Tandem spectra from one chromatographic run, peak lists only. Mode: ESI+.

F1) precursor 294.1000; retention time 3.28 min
132.063 176
133.082 74
160.019 999
161.031 582
247.093 76
248.120 95

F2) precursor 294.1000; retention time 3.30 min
132.085 191
133.058 103
160.059 999
161.063 803
247.124 69
248.121 126

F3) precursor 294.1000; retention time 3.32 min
132.084 179
133.098 54
160.065 999
161.055 480
247.131 71
248.154 68

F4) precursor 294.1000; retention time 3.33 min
132.066 188
133.061 67
160.030 999
161.044 549
247.088 80
248.122 91

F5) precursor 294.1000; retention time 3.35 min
132.074 173
133.090 102
160.079 999
161.075 726
247.118 62
248.098 103

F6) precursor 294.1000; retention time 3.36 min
132.097 175
133.093 74
160.103 999
161.076 555
247.151 83
248.154 81

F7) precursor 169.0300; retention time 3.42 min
126.074 83
127.070 111
141.036 999
142.046 35
151.076 67
152.019 358

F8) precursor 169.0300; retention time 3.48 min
125.080 21
126.077 89
127.055 112
141.067 999
142.127 27
151.041 56
152.009 318

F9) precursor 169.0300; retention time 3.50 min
125.131 22
126.049 71
127.061 117
141.052 999
142.022 32
151.104 51
152.018 351

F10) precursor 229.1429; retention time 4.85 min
83.116 47
111.105 60
129.101 394
141.129 47
142.133 164
147.070 445
193.098 125
211.115 999
211.781 34

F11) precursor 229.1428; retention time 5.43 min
101.119 31
111.112 62
129.104 335
141.107 51
142.156 125
147.092 411
193.120 107
211.134 999

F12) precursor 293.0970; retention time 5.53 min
132.130 999
134.113 33
247.105 590
249.136 23

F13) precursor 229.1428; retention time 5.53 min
70.061 26
111.087 58
129.101 343
141.054 41
142.078 141
147.068 404
193.111 105
211.132 999

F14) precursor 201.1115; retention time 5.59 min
101.139 40
111.105 291
129.101 994
147.119 66
155.087 25
183.134 999

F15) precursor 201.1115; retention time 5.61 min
101.111 46
111.057 294
129.063 999
147.056 74
153.074 23
155.032 24
165.078 25
183.067 954

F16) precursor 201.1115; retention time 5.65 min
101.103 37
111.085 279
129.102 969
147.042 70
155.118 20
165.092 27
169.025 22
183.075 999

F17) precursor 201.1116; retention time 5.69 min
101.100 44
111.102 310
129.066 960
147.064 65
165.097 26
183.113 999

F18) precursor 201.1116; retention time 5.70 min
101.090 49
111.107 287
129.055 968
147.037 68
153.082 21
155.032 22
165.071 27
183.089 999

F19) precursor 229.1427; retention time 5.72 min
111.113 68
129.104 367
141.117 46
142.124 145
147.101 456
193.090 106
211.159 999

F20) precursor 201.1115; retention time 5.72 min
111.078 268
129.090 993
147.094 74
153.176 25
155.047 25
165.068 27
183.083 999

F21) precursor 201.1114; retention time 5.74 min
101.080 34
111.053 297
129.058 961
147.022 66
153.095 24
183.079 999

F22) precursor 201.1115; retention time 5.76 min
101.100 41
111.094 294
129.066 999
147.081 67
153.186 26
155.150 22
165.135 22
173.136 27
183.103 982

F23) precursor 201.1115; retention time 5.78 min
111.099 292
129.087 999
147.116 75
155.029 24
165.092 24
183.094 948

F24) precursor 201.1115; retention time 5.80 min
101.104 37
111.118 282
129.104 920
147.083 71
165.118 26
183.128 999

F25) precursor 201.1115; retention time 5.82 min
101.104 47
111.078 316
129.069 999
147.090 84
153.092 22
155.026 30
165.200 28
173.119 23
183.094 996

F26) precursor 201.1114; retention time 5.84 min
111.077 283
129.068 999
147.033 74
155.007 21
165.137 24
169.059 21
173.088 23
183.088 967

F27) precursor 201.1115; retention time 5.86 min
111.094 281
129.072 923
147.083 67
155.051 21
183.118 999

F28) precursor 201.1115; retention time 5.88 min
101.136 38
111.107 285
129.055 995
147.117 74
153.085 22
155.105 30
169.068 20
183.120 999

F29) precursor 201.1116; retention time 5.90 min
111.094 301
129.070 999
147.017 64
165.107 24
169.076 22
183.099 984

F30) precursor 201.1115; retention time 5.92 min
101.112 43
111.102 310
129.072 961
147.091 81
153.150 23
155.075 22
165.153 24
169.073 21
183.120 999

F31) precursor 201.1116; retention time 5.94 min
101.114 35
111.093 316
129.108 999
147.049 75
155.145 22
165.178 27
169.024 23
183.124 989

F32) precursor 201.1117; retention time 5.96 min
101.124 47
111.112 312
129.050 981
147.066 74
153.151 20
155.029 32
165.108 27
173.192 24
183.121 999

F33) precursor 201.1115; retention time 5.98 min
101.102 41
111.106 315
129.068 986
147.072 65
153.081 24
155.082 24
165.169 21
183.127 999

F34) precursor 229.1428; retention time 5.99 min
70.099 22
111.149 72
129.102 368
141.165 50
142.152 120
147.098 456
193.153 121
211.164 999

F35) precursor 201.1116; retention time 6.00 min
101.110 36
111.102 303
129.080 950
147.027 65
153.123 22
155.038 26
173.125 21
183.114 999

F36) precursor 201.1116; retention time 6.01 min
111.110 303
129.086 999
147.089 79
153.146 27
155.150 28
165.126 28
183.128 960

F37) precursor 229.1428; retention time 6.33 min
111.075 87
129.104 418
141.187 41
142.083 84
147.078 448
193.078 139
211.135 999

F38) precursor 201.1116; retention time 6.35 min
101.107 34
111.115 289
129.101 999
147.088 73
155.008 29
169.009 25
183.132 966

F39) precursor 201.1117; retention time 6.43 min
101.122 40
111.075 277
129.056 988
147.060 72
155.132 20
165.089 27
169.052 21
183.127 999

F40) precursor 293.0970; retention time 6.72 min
134.158 47
247.171 999
249.123 75
275.265 45

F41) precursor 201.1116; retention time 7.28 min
101.099 41
111.093 270
129.050 999
147.060 68
155.033 28
165.096 31
169.045 22
183.094 960

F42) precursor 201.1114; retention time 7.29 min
101.101 49
111.095 300
129.093 999
147.063 72
155.052 21
165.155 21
169.031 23
183.113 981

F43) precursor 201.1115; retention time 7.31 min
101.102 49
111.081 269
129.052 976
147.045 74
155.029 26
165.068 23
169.111 22
183.079 999

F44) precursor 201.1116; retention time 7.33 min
101.135 34
111.105 285
129.081 963
147.109 76
155.143 24
165.162 21
183.080 999

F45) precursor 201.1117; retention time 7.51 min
101.114 31
111.115 290
129.104 973
147.121 77
155.128 36
165.083 25
169.124 21
183.144 999

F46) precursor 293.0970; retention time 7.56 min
114.143 33
132.132 999
134.112 31
247.137 625
249.071 47
275.194 21

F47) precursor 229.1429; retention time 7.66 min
101.135 32
111.123 71
129.102 362
141.137 44
142.142 35
147.067 458
193.142 115
211.172 999
211.845 27

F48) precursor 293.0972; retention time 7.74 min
132.173 999
247.139 633
249.120 45
275.200 35

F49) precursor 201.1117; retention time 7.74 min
101.095 42
111.071 289
129.079 953
147.086 65
153.102 22
155.032 50
165.150 23
169.083 36
173.084 26
183.075 999

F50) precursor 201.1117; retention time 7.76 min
101.128 49
111.083 296
129.077 943
147.057 80
153.116 23
155.029 59
165.111 27
169.047 34
173.078 22
183.110 999

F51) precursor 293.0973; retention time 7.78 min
114.129 32
132.113 999
134.083 25
247.111 617
249.143 45
275.245 46

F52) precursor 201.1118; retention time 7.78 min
101.128 52
111.077 282
129.049 959
147.069 75
155.017 60
165.176 30
169.087 32
171.027 22
173.069 22
183.101 999

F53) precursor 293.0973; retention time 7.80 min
132.155 999
134.120 33
247.135 603
249.092 38
275.230 47

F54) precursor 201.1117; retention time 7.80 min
101.123 36
111.120 277
129.101 999
147.091 68
155.052 64
165.164 30
169.056 40
171.072 28
173.101 20
183.104 996

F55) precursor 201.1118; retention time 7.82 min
111.083 301
129.124 970
147.063 72
153.176 23
155.027 70
157.062 21
165.063 31
169.031 37
171.048 24
183.077 999

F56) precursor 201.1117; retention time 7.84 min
101.137 42
111.121 292
129.080 933
147.087 78
155.019 50
165.123 25
169.094 38
171.123 21
173.168 22
183.125 999

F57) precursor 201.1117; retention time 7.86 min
111.100 281
129.084 976
147.116 84
155.094 53
157.138 22
165.214 27
169.057 41
183.117 999

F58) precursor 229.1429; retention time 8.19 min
101.134 31
111.098 69
129.102 360
141.140 40
147.086 465
183.092 29
185.051 25
193.149 113
199.097 28
211.177 999

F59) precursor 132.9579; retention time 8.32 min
87.106 306
88.076 110
88.991 999
90.037 86
91.082 37
97.123 26
101.036 524
105.116 165
115.087 96

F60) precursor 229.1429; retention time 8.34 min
111.085 66
129.102 370
141.112 45
147.077 428
183.136 39
185.109 40
193.126 121
196.956 31
199.101 54
211.134 999

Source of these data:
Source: Homo sapiens
Instrument: LTQ Orbitrap Velos (Thermo Scientific)
Material: maternal plasma
Title: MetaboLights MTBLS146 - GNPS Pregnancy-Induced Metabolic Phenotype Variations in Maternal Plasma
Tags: Homo sapiens
MassIVE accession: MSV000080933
